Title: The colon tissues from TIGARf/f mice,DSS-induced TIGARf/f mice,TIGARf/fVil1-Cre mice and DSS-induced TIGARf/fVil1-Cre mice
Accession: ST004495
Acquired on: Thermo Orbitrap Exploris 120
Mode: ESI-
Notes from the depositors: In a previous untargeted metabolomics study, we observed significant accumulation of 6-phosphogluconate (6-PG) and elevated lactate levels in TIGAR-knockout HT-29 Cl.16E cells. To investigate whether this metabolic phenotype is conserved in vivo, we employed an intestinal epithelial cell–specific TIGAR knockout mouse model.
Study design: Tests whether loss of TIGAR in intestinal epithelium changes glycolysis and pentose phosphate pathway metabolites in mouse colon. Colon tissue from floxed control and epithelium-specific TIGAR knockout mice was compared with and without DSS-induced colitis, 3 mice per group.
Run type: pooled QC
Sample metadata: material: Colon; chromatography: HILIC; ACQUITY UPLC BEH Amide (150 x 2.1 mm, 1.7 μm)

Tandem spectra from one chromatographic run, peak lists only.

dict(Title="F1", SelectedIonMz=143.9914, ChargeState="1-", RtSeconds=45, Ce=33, mz=np.array([61.988, 143.991]), RelativeIntensity=np.array([1000, 24]))

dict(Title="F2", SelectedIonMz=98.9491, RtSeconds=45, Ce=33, mz=np.array([59.014, 98.949]), RelativeIntensity=np.array([34, 1000]))

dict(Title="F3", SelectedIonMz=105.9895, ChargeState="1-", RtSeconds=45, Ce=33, mz=np.array([59.997, 61.988, 79.018, 90.036, 105.990]), RelativeIntensity=np.array([1000, 33, 26, 23, 436]))

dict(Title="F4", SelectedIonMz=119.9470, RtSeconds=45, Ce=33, mz=np.array([61.988, 66.010, 93.021, 119.947]), RelativeIntensity=np.array([1000, 137, 986, 194]))

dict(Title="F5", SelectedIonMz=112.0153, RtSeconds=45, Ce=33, mz=np.array([68.996, 89.915, 112.015]), RelativeIntensity=np.array([301, 29, 1000]))

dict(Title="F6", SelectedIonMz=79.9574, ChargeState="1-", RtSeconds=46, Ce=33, mz=np.array([65.106, 72.874, 79.957]), RelativeIntensity=np.array([10, 10, 1000]))

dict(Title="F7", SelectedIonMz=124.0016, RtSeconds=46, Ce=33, mz=np.array([54.077, 59.014, 124.002]), RelativeIntensity=np.array([216, 303, 1000]))

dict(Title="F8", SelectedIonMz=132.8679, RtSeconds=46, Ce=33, mz=np.array([50.004, 66.010, 77.015, 105.010, 105.994, 106.029, 132.868]), RelativeIntensity=np.array([88, 44, 115, 106, 49, 29, 1000]))

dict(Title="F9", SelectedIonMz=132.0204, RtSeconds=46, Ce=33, mz=np.array([51.068, 77.014, 132.021]), RelativeIntensity=np.array([159, 1000, 591]))

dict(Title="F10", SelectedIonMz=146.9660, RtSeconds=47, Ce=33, mz=np.array([61.988, 146.966]), RelativeIntensity=np.array([1000, 122]))

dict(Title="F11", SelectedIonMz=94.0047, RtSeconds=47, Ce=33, mz=np.array([66.010, 66.018, 94.005]), RelativeIntensity=np.array([387, 104, 1000]))

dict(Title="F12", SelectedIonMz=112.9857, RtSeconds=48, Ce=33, mz=np.array([68.996, 112.986]), RelativeIntensity=np.array([1000, 288]))

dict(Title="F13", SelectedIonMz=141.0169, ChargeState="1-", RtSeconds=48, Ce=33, mz=np.array([59.014, 141.017]), RelativeIntensity=np.array([1000, 97]))

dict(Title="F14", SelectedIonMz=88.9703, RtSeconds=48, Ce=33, mz=np.array([59.014, 60.975, 88.970]), RelativeIntensity=np.array([21, 174, 1000]))

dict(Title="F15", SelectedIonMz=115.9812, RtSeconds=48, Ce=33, mz=np.array([88.970, 99.926, 115.981]), RelativeIntensity=np.array([1000, 572, 246]))

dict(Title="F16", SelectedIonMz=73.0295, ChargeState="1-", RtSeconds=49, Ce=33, mz=np.array([51.177, 58.160, 64.373, 70.139, 73.030]), RelativeIntensity=np.array([12, 12, 11, 12, 1000]))

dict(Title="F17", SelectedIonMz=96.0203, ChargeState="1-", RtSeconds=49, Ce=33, mz=np.array([95.952, 96.020]), RelativeIntensity=np.array([27, 1000]))

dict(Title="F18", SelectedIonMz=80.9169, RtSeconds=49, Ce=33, mz=np.array([58.992, 61.912, 80.917]), RelativeIntensity=np.array([13, 14, 1000]))

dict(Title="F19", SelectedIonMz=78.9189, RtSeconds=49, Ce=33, mz=np.array([66.910, 78.919]), RelativeIntensity=np.array([14, 1000]))

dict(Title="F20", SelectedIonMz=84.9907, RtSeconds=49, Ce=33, mz=np.array([57.993, 84.991]), RelativeIntensity=np.array([108, 1000]))

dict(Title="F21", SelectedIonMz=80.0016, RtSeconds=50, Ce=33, mz=np.array([62.020, 80.002]), RelativeIntensity=np.array([110, 1000]))

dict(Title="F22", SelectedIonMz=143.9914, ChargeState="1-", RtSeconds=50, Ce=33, mz=np.array([61.988, 143.992]), RelativeIntensity=np.array([1000, 31]))

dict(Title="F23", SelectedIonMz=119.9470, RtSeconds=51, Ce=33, mz=np.array([61.988, 66.010, 76.970, 77.970, 93.021, 119.947]), RelativeIntensity=np.array([1000, 61, 30, 35, 394, 177]))

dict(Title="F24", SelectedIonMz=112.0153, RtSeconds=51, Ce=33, mz=np.array([68.996, 112.015]), RelativeIntensity=np.array([400, 1000]))

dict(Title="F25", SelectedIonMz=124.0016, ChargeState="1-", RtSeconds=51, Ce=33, mz=np.array([59.014, 124.002]), RelativeIntensity=np.array([367, 1000]))

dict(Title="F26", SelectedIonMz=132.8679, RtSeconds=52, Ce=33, mz=np.array([66.010, 132.868]), RelativeIntensity=np.array([33, 1000]))

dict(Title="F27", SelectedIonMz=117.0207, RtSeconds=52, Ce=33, mz=np.array([99.926, 117.021]), RelativeIntensity=np.array([1000, 243]))

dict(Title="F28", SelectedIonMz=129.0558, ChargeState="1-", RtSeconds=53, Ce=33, mz=np.array([85.030, 129.056]), RelativeIntensity=np.array([103, 1000]))

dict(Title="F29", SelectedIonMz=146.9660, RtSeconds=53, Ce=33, mz=np.array([61.988, 119.024, 146.966]), RelativeIntensity=np.array([1000, 30, 107]))

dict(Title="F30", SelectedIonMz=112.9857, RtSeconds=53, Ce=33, mz=np.array([68.996, 112.986]), RelativeIntensity=np.array([1000, 287]))

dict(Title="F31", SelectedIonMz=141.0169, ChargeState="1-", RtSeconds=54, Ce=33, mz=np.array([59.014, 141.017]), RelativeIntensity=np.array([1000, 104]))

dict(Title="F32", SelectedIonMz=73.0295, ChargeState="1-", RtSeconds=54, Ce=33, mz=np.array([50.160, 53.808, 54.558, 63.482, 73.030]), RelativeIntensity=np.array([12, 11, 11, 13, 1000]))

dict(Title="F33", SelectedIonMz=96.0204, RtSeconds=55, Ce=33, mz=np.array([77.969, 96.020]), RelativeIntensity=np.array([9, 1000]))

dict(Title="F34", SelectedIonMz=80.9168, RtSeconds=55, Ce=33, mz=np.array([80.917, 80.965]), RelativeIntensity=np.array([1000, 62]))

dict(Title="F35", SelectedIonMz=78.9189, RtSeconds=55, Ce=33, mz=np.array([61.973, 78.919]), RelativeIntensity=np.array([16, 1000]))

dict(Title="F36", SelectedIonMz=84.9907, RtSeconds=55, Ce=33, mz=np.array([57.993, 84.991]), RelativeIntensity=np.array([88, 1000]))

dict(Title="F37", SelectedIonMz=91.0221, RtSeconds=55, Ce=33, mz=np.array([50.004, 74.991, 91.022]), RelativeIntensity=np.array([118, 992, 1000]))

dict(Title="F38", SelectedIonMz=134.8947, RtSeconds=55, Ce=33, mz=np.array([65.015, 65.998, 66.010, 78.028, 92.025, 93.021, 99.926, 108.009, 108.032, 108.040, 134.895]), RelativeIntensity=np.array([12, 48, 124, 13, 56, 42, 32, 21, 68, 17, 1000]))

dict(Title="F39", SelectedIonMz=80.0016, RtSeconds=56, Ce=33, mz=np.array([59.290, 67.461, 80.002]), RelativeIntensity=np.array([16, 16, 1000]))

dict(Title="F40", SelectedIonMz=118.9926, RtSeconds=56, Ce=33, mz=np.array([60.975, 61.988, 66.010, 76.970, 94.981, 99.926, 101.006, 101.924, 118.993]), RelativeIntensity=np.array([57, 118, 94, 511, 240, 26, 30, 228, 1000]))

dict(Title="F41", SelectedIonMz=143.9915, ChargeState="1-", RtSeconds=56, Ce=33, mz=np.array([61.988, 143.991]), RelativeIntensity=np.array([1000, 22]))

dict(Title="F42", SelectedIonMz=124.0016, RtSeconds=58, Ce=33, mz=np.array([59.014, 76.017, 81.040, 124.003]), RelativeIntensity=np.array([627, 316, 251, 1000]))

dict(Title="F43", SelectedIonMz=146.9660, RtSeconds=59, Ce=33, mz=np.array([61.988, 146.966]), RelativeIntensity=np.array([1000, 117]))

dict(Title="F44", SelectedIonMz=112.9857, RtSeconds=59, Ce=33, mz=np.array([68.996, 112.986]), RelativeIntensity=np.array([1000, 305]))

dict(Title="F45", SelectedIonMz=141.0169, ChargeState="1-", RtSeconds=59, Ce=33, mz=np.array([59.014, 141.017]), RelativeIntensity=np.array([1000, 93]))

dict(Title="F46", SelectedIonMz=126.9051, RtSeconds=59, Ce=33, mz=np.array([126.874, 126.880, 126.905, 126.930, 126.943]), RelativeIntensity=np.array([6, 9, 1000, 6, 7]))

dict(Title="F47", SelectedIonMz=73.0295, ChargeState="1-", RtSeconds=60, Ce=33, mz=np.array([72.993, 73.029, 73.302]), RelativeIntensity=np.array([172, 1000, 11]))

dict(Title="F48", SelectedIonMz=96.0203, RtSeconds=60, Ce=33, mz=np.array([56.912, 96.020]), RelativeIntensity=np.array([9, 1000]))

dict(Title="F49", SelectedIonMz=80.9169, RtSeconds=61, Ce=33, mz=np.array([60.915, 66.009, 80.917]), RelativeIntensity=np.array([14, 14, 1000]))

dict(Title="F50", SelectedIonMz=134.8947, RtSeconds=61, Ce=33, mz=np.array([65.999, 66.010, 92.025, 93.021, 99.926, 108.009, 108.031, 134.895]), RelativeIntensity=np.array([28, 81, 36, 29, 34, 9, 29, 1000]))

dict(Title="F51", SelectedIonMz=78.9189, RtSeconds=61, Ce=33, mz=np.array([57.412, 63.962, 64.007, 73.679, 78.919]), RelativeIntensity=np.array([14, 15, 18, 13, 1000]))
